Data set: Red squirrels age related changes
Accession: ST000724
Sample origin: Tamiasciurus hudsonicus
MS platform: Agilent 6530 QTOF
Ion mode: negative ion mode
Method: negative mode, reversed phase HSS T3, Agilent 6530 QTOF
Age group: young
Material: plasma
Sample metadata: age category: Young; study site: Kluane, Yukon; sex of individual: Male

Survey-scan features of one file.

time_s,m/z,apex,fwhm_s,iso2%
1337,608.319,1.9e4,3,9
1337,376.156,1.4e4,3,-
1337,949.662,1.1e4,2,-
1338,480.308,1.4e4,6,-
1338,540.332,1.1e6,4,5
1339,343.082,4.4e4,3,4
1339,447.203,2.0e4,3,-
1339,400.213,1.8e4,4,-
1340,299.202,2.3e5,4,3
1340,452.279,1.9e5,3,4
1340,794.536,1.2e5,3,13
1340,955.544,4.5e4,3,58
1340,947.611,1.6e4,3,18
1340,621.393,2.7e4,3,-
1340,820.551,2.4e4,3,16
1340,631.477,1.8e4,4,19
1340,645.492,1.4e4,4,-
1340,327.254,1.3e4,3,-
1341,478.294,1.1e5,3,-
1341,367.190,3.2e4,4,-
1341,844.549,1.5e4,3,17
1342,590.347,1.4e5,4,7
1342,502.294,3.4e4,4,7
1342,580.318,1.8e4,3,37
1342,325.274,1.1e4,4,-
1342,251.201,1.5e4,3,-
1343,614.347,7.5e4,3,8
1343,311.169,7.2e4,5,6
1344,305.179,7.6e4,6,9
1344,526.295,4.5e4,3,7
1345,556.318,7.2e4,6,36
1345,566.552,6.7e4,4,-
1346,566.348,1.0e6,5,6
1347,478.295,8.3e5,3,4
1347,425.327,1.5e4,4,8
1347,506.326,1.2e4,6,-
1347,385.239,1.4e4,3,-
1348,634.334,2.2e4,4,10
1349,271.228,7.4e4,3,-
1350,227.201,7.0e4,3,-
1350,295.189,1.5e4,3,-
1350,616.362,1.5e4,3,11
1351,436.285,1.2e4,3,-
1351,554.348,2.9e5,3,-
1351,544.316,3.8e4,3,36
1351,389.248,3.8e4,3,-
1351,377.273,3.2e4,18,-
1351,399.275,3.2e4,3,7
1351,622.335,1.7e4,3,-
1352,341.270,5.4e4,3,4
1352,415.285,1.7e4,4,-
1352,466.295,2.3e4,3,-
1353,391.287,6.3e4,8,7
1353,301.217,3.8e4,3,-
1353,526.352,2.6e4,3,-
1354,592.364,1.0e5,3,7
1354,582.335,1.6e4,3,44
1354,130.944,2.6e4,12,-
1354,504.310,1.3e4,4,10
1355,277.218,4.5e5,3,2
1355,345.205,3.2e4,4,-
1355,377.143,1.3e4,3,-
1355,577.424,1.3e4,3,15
1355,609.491,1.2e4,4,20
1356,800.581,2.4e4,2,15
1356,568.363,3.9e5,3,6
1356,558.333,4.9e4,4,35
1356,636.352,2.1e4,3,-
1356,462.300,1.3e4,3,-
1357,480.309,5.6e4,3,7
1357,253.217,9.7e4,4,2
1358,824.582,2.6e4,3,15
1358,413.307,1.2e4,3,-
1358,552.368,3.0e4,2,-
1359,647.508,1.4e4,3,-
1360,626.661,6.0e4,2,-
1361,633.730,5.9e4,2,-
1361,964.003,4.7e4,2,-
1362,568.364,5.4e5,3,6
1362,558.334,5.0e4,3,35
1363,636.350,1.6e4,3,-
1364,327.234,1.4e5,3,4
1364,627.437,1.4e4,3,-
1364,826.593,2.1e4,4,-
1364,299.259,1.4e4,3,-
1364,657.510,1.3e4,3,38
1364,629.455,1.2e4,2,-
1365,303.233,6.2e5,3,3
1365,339.208,4.6e4,3,32
1365,371.221,3.2e4,3,-
1365,605.453,2.7e4,3,17
1365,635.517,2.3e4,2,-
1365,433.332,1.2e4,4,-
1365,393.263,4.4e4,3,-
1365,802.597,3.3e4,3,14
1365,401.290,2.5e4,3,-
1365,419.316,1.4e4,4,-
1366,279.234,2.4e6,3,2
1366,315.210,1.5e5,3,34
1366,311.169,1.3e5,4,6
1366,347.221,1.0e5,4,3
1366,387.254,8.7e4,3,5
1366,581.456,7.2e4,3,9
1366,398.133,6.3e4,3,37
1366,611.508,4.6e4,3,18
1366,377.273,4.1e4,10,-
1366,625.523,3.7e4,4,-
1366,325.238,3.5e4,3,-
1366,367.245,3.2e4,4,-
1366,594.378,3.2e4,3,7
1366,559.473,2.6e4,3,11
1366,431.317,2.2e4,3,-
1366,686.422,2.1e4,4,19
1366,116.928,2.1e4,3,-
1366,828.613,1.6e4,2,-
1366,452.187,1.4e4,5,12
1366,895.632,1.3e4,3,63
1366,440.077,1.1e4,2,93
1366,642.397,3.9e4,4,19
1366,379.158,3.8e4,4,10
1366,337.186,2.6e4,3,-
1366,506.326,2.5e4,3,-
1367,473.307,1.9e4,3,-
1369,267.233,3.6e4,3,3
1369,829.654,1.3e4,3,47
1369,451.342,1.3e4,3,-
1370,464.315,4.3e4,3,6
1370,445.333,5.6e4,5,-
1371,391.289,5.7e4,19,-
1371,582.379,4.2e4,3,-
1373,323.220,7.4e4,3,-
1373,601.518,4.7e4,3,12
1373,533.455,4.5e4,3,8
1373,594.397,3.4e4,3,18
1373,531.347,2.7e4,3,-
1373,638.423,2.6e4,4,17
1373,587.508,2.1e4,3,-
1373,428.188,1.4e4,5,15
1373,369.241,1.1e4,8,-
1373,255.233,8.5e5,3,2
1373,305.249,1.4e5,3,3
1373,374.133,7.1e4,3,35
1373,301.238,4.9e4,3,9
1373,355.159,3.4e4,4,-
1373,466.331,2.6e4,3,-
1373,313.190,2.5e4,3,33
1373,291.209,2.4e4,3,-
1373,511.473,2.1e4,3,-
1373,383.258,1.8e4,4,-
1373,341.226,1.4e4,3,32
1373,391.209,1.3e4,4,-
1373,373.236,1.2e4,3,-
1374,329.249,1.2e5,3,3
1374,365.225,2.1e4,3,-
1374,767.437,1.8e4,3,45
1374,397.236,1.5e4,2,-
1375,407.316,1.4e4,3,-
1377,130.944,5.6e4,35,5
1378,281.249,3.1e6,3,2
1378,317.226,1.8e5,3,32
1378,349.237,1.3e5,4,3
1378,311.169,1.1e5,3,7
1378,585.488,9.9e4,3,9
1378,400.148,8.8e4,4,38
1378,327.254,7.8e4,3,-
1378,563.505,7.0e4,3,8
1378,627.540,6.6e4,4,14
1378,381.175,5.1e4,4,10
1378,381.258,5.0e4,5,-
1378,653.474,3.1e4,4,-
1378,116.928,2.4e4,3,12
1378,885.551,1.8e4,4,19
1378,454.203,1.8e4,6,13
1378,417.224,1.8e4,4,-
1378,337.152,1.7e4,4,-
1378,889.725,1.5e4,4,24
1378,522.287,1.5e4,3,-
1378,861.550,1.4e4,4,29
1378,781.451,1.3e4,4,44
1378,473.363,1.3e4,2,-
1378,646.428,4.2e4,4,21
1378,690.454,3.1e4,4,19
1378,339.208,3.0e4,4,36
1378,901.680,1.6e4,4,60
1378,669.579,1.3e4,3,12
1378,905.829,1.3e4,3,-
1378,438.140,1.2e4,3,70
1378,442.094,1.2e4,3,109
1378,393.282,1.1e4,3,-
1379,659.551,5.1e4,3,37
1380,331.264,1.2e4,4,-
1381,531.346,1.3e4,3,38
1383,443.292,1.5e4,4,31
1383,407.317,1.2e4,3,-
1383,269.249,4.1e4,3,-
1385,307.264,5.1e4,4,3
1388,295.264,2.9e4,3,-
1392,144.923,1.8e4,12,-
1392,587.432,1.3e4,3,-
1392,333.280,4.4e4,2,-
1392,100.934,4.3e4,28,-
1392,293.179,2.1e4,5,7
1392,281.249,1.8e4,3,-
1392,499.380,1.7e4,3,-
1392,119.036,1.3e4,4,-
1393,421.227,3.9e4,5,-
1393,283.265,5.1e5,3,2
1393,694.486,7.5e4,3,16
1393,456.219,3.4e4,3,9
1393,329.270,1.9e4,4,-
1393,412.193,1.3e4,5,-
1394,351.252,4.5e4,4,3
1394,589.518,2.7e4,3,10
1394,319.241,2.6e4,3,37
1394,383.190,3.9e4,3,9
1394,402.164,3.6e4,3,38
1394,650.460,3.2e4,3,20
1394,341.224,1.4e4,4,31
1394,657.505,1.3e4,3,-
1394,419.239,1.3e4,4,-
1399,309.280,1.1e5,3,4
1399,624.425,1.5e4,4,8
1399,482.235,1.5e4,4,14
1403,297.280,1.3e4,2,-
1413,595.289,1.6e4,28,-
1413,325.184,5.9e4,35,7
1420,311.296,4.7e4,3,3
1420,719.534,1.5e4,4,13
1420,484.250,1.3e4,3,11
1424,337.311,1.6e4,4,4
1426,745.550,3.4e4,4,13
1428,765.575,1.3e4,4,14
1432,733.551,4.7e4,4,11
1434,446.377,1.5e4,3,6
1435,581.366,2.0e5,4,41
1436,305.179,2.0e4,4,8
1437,774.531,1.2e4,5,-
1440,824.546,5.1e4,5,15
1442,217.952,1.9e4,11,6
1443,868.533,1.6e4,4,17
1443,800.546,1.1e5,4,13
1443,790.517,1.5e4,3,46
1445,659.514,1.7e4,3,10
1446,747.567,2.5e5,4,11
1446,737.537,2.6e4,5,46
1446,815.552,2.0e4,6,14
1447,824.546,3.2e4,4,-
1449,600.520,1.3e4,3,-
1450,850.562,1.1e5,3,14
1450,918.548,1.3e4,3,21
1450,840.532,1.2e4,3,46
1451,788.545,1.9e4,4,28
1452,762.510,4.2e4,4,14
1452,339.327,6.1e4,3,3
1452,407.315,1.1e4,4,5
1453,826.564,2.4e5,5,14
1453,738.511,1.6e5,3,12
1453,712.494,1.2e4,3,14
1455,894.549,1.7e4,9,16
1457,776.546,5.2e4,4,12
1459,749.583,2.9e4,4,13
1461,850.562,8.4e4,4,-
1461,762.512,4.3e4,5,-
1462,761.582,1.2e4,3,-
1462,852.573,1.6e4,6,15
1464,816.533,1.9e4,4,44
1464,826.563,2.8e5,4,14
1466,738.510,4.3e5,4,11
1466,746.513,3.1e4,5,-
1467,802.563,3.8e5,7,13
1469,714.510,6.5e5,4,10
1469,788.526,1.1e5,3,13
1469,582.511,5.2e4,4,9
1470,792.533,2.3e4,7,39
1470,722.514,1.3e4,4,-
1472,852.578,1.3e5,3,15
1474,764.525,5.5e5,4,12
1475,828.578,2.5e5,11,14
1476,741.529,3.7e5,4,-
1480,687.545,3.7e4,3,11
1480,740.525,8.6e5,4,-
1480,746.514,1.4e5,3,18
1480,742.532,1.1e5,4,6
1480,775.596,5.7e4,4,-
1480,776.569,3.6e4,3,-
1480,808.513,1.7e4,5,-
1480,608.526,1.7e4,3,11
1480,777.553,1.6e4,2,-
1480,778.544,1.4e4,4,-
1480,792.549,1.3e4,5,18
1481,818.549,2.0e4,10,42
1481,852.577,9.1e4,4,-
1481,754.539,2.7e4,5,18
1481,887.565,2.4e4,5,23
1481,485.273,1.5e4,4,21
1481,885.551,1.3e4,5,-
1481,861.549,1.2e4,5,26
1481,734.513,1.1e4,4,-
1482,764.525,7.8e5,4,13
1482,112.986,6.9e4,6,1
1482,768.553,3.6e4,4,13
1482,833.519,3.0e4,4,-
1482,810.564,2.5e4,4,19
1482,483.273,1.3e4,5,-
1482,325.184,5.5e4,7,-
1482,832.516,1.9e4,4,-
1483,722.515,6.0e5,3,12
1483,339.200,1.2e4,7,9
1483,584.527,1.2e5,4,8
1483,100.934,4.6e4,7,-
1483,790.532,3.7e4,4,-
1483,574.498,3.6e4,3,40
1483,840.576,3.0e4,4,-
1483,144.923,2.2e4,7,-
1484,752.526,9.7e4,3,-
1484,130.944,5.3e4,7,5
1484,514.276,5.1e4,6,12
1484,772.530,4.2e4,7,21
1484,778.561,4.5e4,5,15
1484,738.625,1.8e4,4,-
1485,628.553,1.4e4,5,10
1487,816.578,9.4e4,5,-
1487,698.514,2.8e4,4,-
1488,728.525,3.9e4,4,13
1489,854.593,4.1e4,7,15
1490,812.583,1.2e4,4,15
1491,740.525,5.2e4,4,12
1492,790.542,6.7e4,4,15
1492,766.541,4.0e4,7,-
1492,748.531,1.9e5,4,12
1493,804.579,3.9e5,7,12
1494,774.544,1.2e4,5,17
1495,716.526,2.7e5,4,10
1495,700.529,4.7e4,4,10
1495,367.358,3.3e4,4,3
1495,794.548,2.3e4,9,-
1496,724.530,7.0e4,4,12
1497,872.564,1.3e4,6,17
1499,838.598,2.8e4,4,15
1499,878.593,3.5e4,4,20
1500,339.200,1.3e4,10,7
1500,217.952,1.1e4,7,-
1501,790.541,7.6e4,4,15
1502,750.543,2.2e4,5,13
1502,748.529,4.2e4,4,-
1503,726.545,3.4e4,4,11
1504,854.593,1.4e5,4,14
1505,736.529,1.5e4,5,-
1507,766.542,7.5e5,5,12
1510,742.542,1.1e6,5,12
1511,830.594,2.2e5,11,13
1511,724.529,2.4e4,4,-
1512,820.568,1.7e4,13,45
1512,750.545,1.4e4,5,15
1513,610.542,2.9e4,4,10
1514,898.579,1.4e4,9,17
1517,818.593,3.9e4,6,-
1518,768.554,1.2e4,5,-
1519,217.952,1.3e4,31,-
1523,790.598,1.6e4,5,-
1524,774.545,3.0e4,5,-
1525,924.594,1.2e4,11,22
1525,856.609,1.0e5,9,16
1525,803.629,1.4e4,6,17
1526,768.556,1.8e4,5,16
1526,173.928,1.1e4,11,-
1527,880.608,2.7e4,5,16
1528,792.557,1.6e4,4,19
1530,750.546,9.6e4,5,13
1530,339.200,1.5e4,75,-
1533,806.592,2.0e4,5,15
1535,656.584,1.7e4,6,12
1535,646.555,1.6e4,5,41
1535,726.546,6.5e4,5,12
1535,844.608,2.9e4,6,-
1540,840.613,1.8e4,4,17
1541,173.927,1.3e4,15,-
1543,752.562,1.5e5,4,12
1543,832.609,2.0e5,8,14
1543,822.579,1.9e4,9,41
1544,744.557,1.9e5,5,12
1545,728.561,2.3e5,5,10
1547,900.594,1.5e4,14,-
1560,858.624,3.0e4,16,17
1568,756.546,1.2e4,7,22
1571,638.574,1.1e4,5,12
1571,628.545,1.9e4,6,39
1571,724.520,1.7e4,6,21
1573,653.493,2.1e4,7,-
1576,728.561,1.1e4,6,14
1589,831.660,2.1e4,7,15
1590,730.576,1.5e4,7,13
1597,857.677,2.4e4,7,16
1603,770.562,6.4e4,6,20
1603,674.587,2.6e4,7,42
1603,684.615,1.2e4,7,13
1614,796.576,1.7e4,7,23
1620,599.321,1.2e4,13,9
1625,473.284,6.4e4,12,6
1626,655.508,2.1e4,7,40
1648,784.577,3.4e4,7,20
1648,688.602,1.5e4,7,41
1654,752.551,3.7e4,7,20
1655,656.576,3.6e4,7,42
1655,666.605,1.5e4,7,12
1667,778.566,1.7e4,7,22
1668,682.592,1.3e4,7,-
1700,798.593,1.8e4,8,24
1709,670.592,2.9e4,8,42
1709,766.566,2.7e4,8,21
1774,780.582,2.8e4,9,20
1774,694.636,1.2e4,9,14
1774,684.607,3.2e4,9,45
